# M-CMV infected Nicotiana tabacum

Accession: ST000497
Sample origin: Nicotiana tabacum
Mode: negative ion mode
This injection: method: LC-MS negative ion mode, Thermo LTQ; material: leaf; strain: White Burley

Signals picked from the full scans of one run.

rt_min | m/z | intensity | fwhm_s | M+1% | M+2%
5.53 | 489.4 | 2.3e4 | 2 | 32 | 12
5.53 | 461.4 | 1.9e4 | 3 | 29 | 15
5.53 | 409.3 | 1.5e4 | 2 | 21 | -
5.53 | 373.3 | 9.4e3 | 5 | - | -
5.54 | 286.6 | 2.0e5 | 2 | 20 | -
5.54 | 305.2 | 1.8e5 | 2 | 21 | 3
5.54 | 285.7 | 6.8e4 | 2 | - | -
5.54 | 819.7 | 4.7e4 | 9 | 49 | 24
5.54 | 381.5 | 1.3e4 | 2 | - | -
5.54 | 873.0 | 1.1e4 | 5 | - | -
5.54 | 748.6 | 1.2e4 | 10 | - | -
5.54 | 497.4 | 8.9e3 | 2 | 26 | -
5.55 | 697.6 | 6.8e4 | 2 | 40 | 17
5.55 | 396.5 | 1.2e4 | 2 | - | -
5.55 | 348.5 | 1.2e4 | 2 | - | -
5.55 | 595.0 | 6.3e3 | 2 | - | -
5.55 | 741.7 | 6.0e3 | 3 | 56 | -
5.56 | 255.3 | 1.4e6 | 2 | 16 | 2
5.56 | 473.5 | 5.1e5 | 2 | 29 | 5
5.56 | 675.3 | 1.0e5 | 2 | 29 | 10
5.56 | 534.9 | 6.9e4 | 1 | 31 | -
5.56 | 804.7 | 1.2e4 | 2 | 58 | -
5.56 | 918.6 | 9.7e3 | 3 | - | -
5.56 | 942.5 | 8.1e3 | 20 | - | -
5.56 | 601.2 | 7.2e3 | 2 | - | -
5.56 | 106.9 | 6.8e3 | 11 | - | -
5.56 | 425.4 | 6.1e3 | 3 | 43 | -
5.56 | 301.3 | 1.0e4 | 2 | 26 | -
5.56 | 509.5 | 9.0e3 | 2 | - | -
5.56 | 592.0 | 6.3e3 | 2 | - | -
5.57 | 811.6 | 9.4e3 | 5 | 48 | -
5.58 | 254.6 | 2.2e4 | 3 | - | -
5.58 | 712.0 | 1.5e4 | 3 | - | -
5.58 | 495.4 | 9.6e3 | 3 | 43 | -
5.58 | 423.4 | 6.3e3 | 4 | - | -
5.59 | 476.5 | 8.8e3 | 2 | - | -
5.59 | 281.4 | 4.0e5 | 2 | 20 | -
5.59 | 513.3 | 5.1e4 | 2 | - | -
5.59 | 299.4 | 1.9e4 | 2 | - | -
5.59 | 839.6 | 1.6e4 | 4 | 55 | -
5.59 | 953.7 | 9.3e3 | 5 | - | -
5.59 | 562.8 | 6.0e3 | 2 | - | -
5.60 | 313.4 | 1.9e4 | 2 | - | -
5.60 | 847.2 | 5.7e3 | 7 | 64 | -
5.60 | 877.7 | 5.7e3 | 4 | 51 | -
5.61 | 873.7 | 2.0e4 | 42 | - | -
5.61 | 437.5 | 1.1e4 | 2 | 44 | -
5.61 | 825.6 | 8.3e3 | 3 | - | -
5.61 | 443.4 | 7.8e3 | 2 | - | -
5.61 | 725.6 | 6.6e3 | 2 | 71 | -
5.61 | 830.0 | 6.2e3 | 5 | - | -
5.61 | 457.4 | 2.1e4 | 2 | 27 | -
5.61 | 941.5 | 1.3e4 | 23 | - | -
5.61 | 578.1 | 8.1e3 | 3 | 27 | -
5.61 | 639.5 | 6.7e3 | 2 | - | -
5.61 | 857.5 | 6.4e3 | 7 | - | -
5.62 | 302.6 | 3.4e4 | 2 | 22 | -
5.62 | 915.4 | 3.2e4 | 11 | 55 | 22
5.62 | 743.6 | 1.4e4 | 5 | 53 | -
5.62 | 677.4 | 1.4e4 | 2 | 36 | -
5.62 | 685.6 | 9.3e3 | 7 | 49 | -
5.62 | 301.5 | 8.4e3 | 2 | - | -
5.62 | 792.7 | 7.4e3 | 9 | - | -
5.63 | 471.5 | 5.6e4 | 2 | 28 | -
5.63 | 515.4 | 7.7e3 | 3 | 37 | -
5.63 | 887.3 | 6.7e3 | 15 | - | -
5.63 | 858.5 | 6.3e3 | 4 | 77 | -
5.63 | 395.5 | 6.0e3 | 6 | - | -
5.64 | 653.5 | 7.7e3 | 2 | - | -
5.64 | 349.2 | 2.4e4 | 2 | 29 | -
5.64 | 772.6 | 2.3e4 | 3 | - | -
5.64 | 476.4 | 2.1e4 | 2 | 22 | 7
5.64 | 791.7 | 1.6e4 | 6 | - | -
5.64 | 953.4 | 1.1e4 | 7 | 82 | -
5.64 | 654.7 | 6.7e3 | 3 | - | -
5.65 | 331.4 | 2.2e5 | 54 | 26 | -
5.65 | 269.4 | 4.4e4 | 2 | 22 | 6
5.66 | 485.5 | 1.5e5 | 2 | 33 | 7
5.66 | 411.1 | 1.4e4 | 3 | - | -
5.66 | 529.5 | 1.1e4 | 2 | 34 | -
5.66 | 339.5 | 8.0e3 | 4 | 29 | -
5.66 | 681.6 | 6.9e3 | 8 | - | -
5.66 | 336.5 | 1.5e5 | 4 | 28 | 4
5.66 | 219.3 | 7.6e4 | 3 | 16 | 3
5.66 | 411.9 | 6.0e4 | 4 | 19 | -
5.66 | 397.4 | 1.1e4 | 3 | - | -
5.66 | 410.7 | 8.2e3 | 1 | - | -
5.66 | 381.1 | 7.8e3 | 4 | - | -
5.66 | 375.3 | 6.1e3 | 14 | - | -
5.67 | 645.8 | 1.9e4 | 48 | 51 | -
5.67 | 667.7 | 9.4e3 | 2 | - | -
5.67 | 923.6 | 6.4e3 | 10 | - | -
5.67 | 819.4 | 6.3e3 | 9 | - | -
5.68 | 829.6 | 9.9e3 | 4 | 81 | -
5.68 | 677.4 | 8.6e3 | 2 | 50 | -
5.68 | 668.6 | 6.8e3 | 5 | - | -
5.69 | 499.5 | 2.8e5 | 2 | 29 | 6
5.69 | 937.5 | 4.7e4 | 13 | 75 | -
5.69 | 380.1 | 2.1e4 | 5 | - | -
5.69 | 398.1 | 1.9e4 | 5 | 43 | -
5.69 | 613.6 | 1.0e4 | 2 | 52 | -
5.69 | 835.7 | 6.6e3 | 9 | - | -
5.69 | 773.3 | 4.6e5 | 6 | - | -
5.69 | 357.1 | 4.0e4 | 3 | - | -
5.69 | 511.5 | 2.3e4 | 2 | 46 | -
5.69 | 594.1 | 1.7e4 | 2 | - | -
5.69 | 936.8 | 1.0e4 | 13 | - | -
5.69 | 580.3 | 7.6e3 | 2 | - | -
5.69 | 595.5 | 7.4e3 | 3 | - | -
5.71 | 873.0 | 9.9e3 | 2 | - | -
5.71 | 725.6 | 7.5e3 | 2 | 58 | -
5.71 | 820.2 | 5.8e3 | 3 | - | -
5.71 | 774.3 | 2.0e5 | 6 | 28 | 6
5.71 | 112.0 | 4.0e4 | 298 | - | -
5.71 | 777.4 | 1.1e4 | 10 | - | -
5.71 | 400.3 | 1.0e4 | 6 | - | -
5.71 | 924.5 | 5.7e3 | 9 | 61 | -
5.72 | 514.4 | 1.8e4 | 4 | - | -
5.72 | 356.5 | 9.9e3 | 4 | - | -
5.72 | 816.5 | 6.9e3 | 8 | 47 | -
5.72 | 675.7 | 5.7e3 | 4 | - | -
5.73 | 525.5 | 3.9e4 | 2 | 29 | 27
5.73 | 650.5 | 1.5e4 | 2 | 50 | -
5.73 | 664.8 | 1.4e4 | 4 | - | -
5.73 | 627.6 | 1.3e4 | 2 | 39 | -
5.73 | 765.6 | 1.1e4 | 2 | 53 | 26
5.73 | 664.1 | 9.0e3 | 3 | - | -
5.73 | 634.9 | 8.9e3 | 3 | - | -
5.73 | 318.6 | 3.6e6 | 2 | 18 | 2
5.73 | 317.6 | 8.2e5 | 3 | - | -
5.73 | 637.6 | 2.7e5 | 2 | 29 | 7
5.73 | 316.9 | 1.8e5 | 2 | - | -
5.73 | 364.3 | 2.2e4 | 2 | 26 | -
5.73 | 664.5 | 2.2e4 | 4 | 51 | -
5.73 | 676.4 | 2.2e4 | 2 | 39 | -
5.73 | 953.8 | 1.8e4 | 2 | - | -
5.73 | 764.6 | 1.4e4 | 2 | - | -
5.73 | 763.7 | 1.2e4 | 2 | - | -
5.73 | 634.5 | 1.1e4 | 3 | - | -
5.73 | 722.5 | 9.5e3 | 2 | 69 | -
5.73 | 315.6 | 8.9e3 | 3 | - | -
5.73 | 363.4 | 7.2e3 | 2 | - | -
5.73 | 416.5 | 6.8e3 | 2 | - | -
5.73 | 703.4 | 5.8e3 | 6 | 50 | -
5.74 | 636.7 | 5.9e4 | 2 | - | -
5.74 | 711.0 | 2.2e4 | 2 | - | -
5.74 | 954.7 | 1.9e4 | 2 | 48 | -
5.74 | 653.4 | 9.8e3 | 2 | - | -
5.76 | 452.4 | 1.6e4 | 2 | 29 | -
5.76 | 185.1 | 1.4e4 | 117 | - | -
5.76 | 595.2 | 1.1e4 | 2 | - | -
5.76 | 855.6 | 1.1e4 | 4 | 64 | -
5.76 | 666.9 | 8.1e3 | 8 | - | -
5.76 | 792.6 | 7.1e3 | 10 | - | -
5.76 | 352.3 | 6.4e3 | 4 | - | -
5.76 | 778.4 | 6.3e3 | 10 | - | -
5.77 | 283.4 | 1.8e6 | 2 | 20 | 2
5.77 | 567.1 | 7.1e4 | 2 | 29 | -
5.77 | 629.2 | 1.8e4 | 2 | 33 | 9
5.77 | 594.1 | 1.7e4 | 2 | - | -
5.77 | 874.7 | 1.3e4 | 48 | - | -
5.77 | 729.6 | 1.1e4 | 4 | 41 | -
5.77 | 329.3 | 1.1e4 | 3 | - | -
5.77 | 352.7 | 5.7e3 | 7 | - | -
5.78 | 641.1 | 3.3e4 | 2 | 30 | -
5.78 | 527.5 | 1.7e4 | 2 | 30 | -
5.78 | 729.2 | 8.4e3 | 3 | 54 | -
5.78 | 854.8 | 7.2e3 | 3 | - | -
5.78 | 853.7 | 6.2e3 | 3 | - | -
5.78 | 641.5 | 2.3e4 | 2 | 44 | 19
5.79 | 447.6 | 1.4e4 | 40 | - | -
5.80 | 939.5 | 2.4e4 | 20 | 62 | -
5.80 | 517.6 | 1.9e4 | 27 | 40 | 23
5.80 | 277.4 | 8.5e3 | 2 | 23 | -
5.80 | 750.6 | 7.7e3 | 8 | - | -
5.81 | 560.7 | 1.4e4 | 28 | 47 | -
5.81 | 669.6 | 1.1e4 | 6 | - | -
5.81 | 395.0 | 7.9e3 | 2 | - | -
5.81 | 350.5 | 6.1e3 | 2 | - | -
5.82 | 345.4 | 4.2e5 | 47 | 26 | -
5.82 | 445.5 | 8.7e4 | 45 | 38 | -
5.82 | 759.7 | 3.3e4 | 48 | 66 | -
5.82 | 659.7 | 3.2e4 | 8 | 40 | 23
5.82 | 227.3 | 2.9e4 | 2 | 24 | 8
5.82 | 301.0 | 2.2e4 | 1 | 16 | -
5.82 | 789.6 | 1.9e4 | 41 | 62 | -
5.82 | 309.5 | 1.5e4 | 2 | 30 | -
5.82 | 404.5 | 1.4e4 | 38 | - | -
5.82 | 459.6 | 1.1e4 | 27 | - | -
5.82 | 644.8 | 1.0e4 | 20 | - | -
5.82 | 749.5 | 9.4e3 | 7 | - | -
5.82 | 653.6 | 7.2e3 | 4 | - | -
5.82 | 762.7 | 6.3e3 | 28 | - | -
5.82 | 385.0 | 2.0e4 | 2 | 23 | -
5.83 | 311.5 | 3.0e4 | 4 | 24 | 8
5.83 | 417.5 | 8.6e3 | 14 | - | -
5.84 | 356.4 | 1.1e5 | 4 | - | -
5.84 | 403.4 | 5.8e4 | 18 | - | -
5.84 | 428.9 | 3.2e4 | 4 | 28 | 11
5.84 | 712.6 | 1.9e4 | 7 | 62 | -
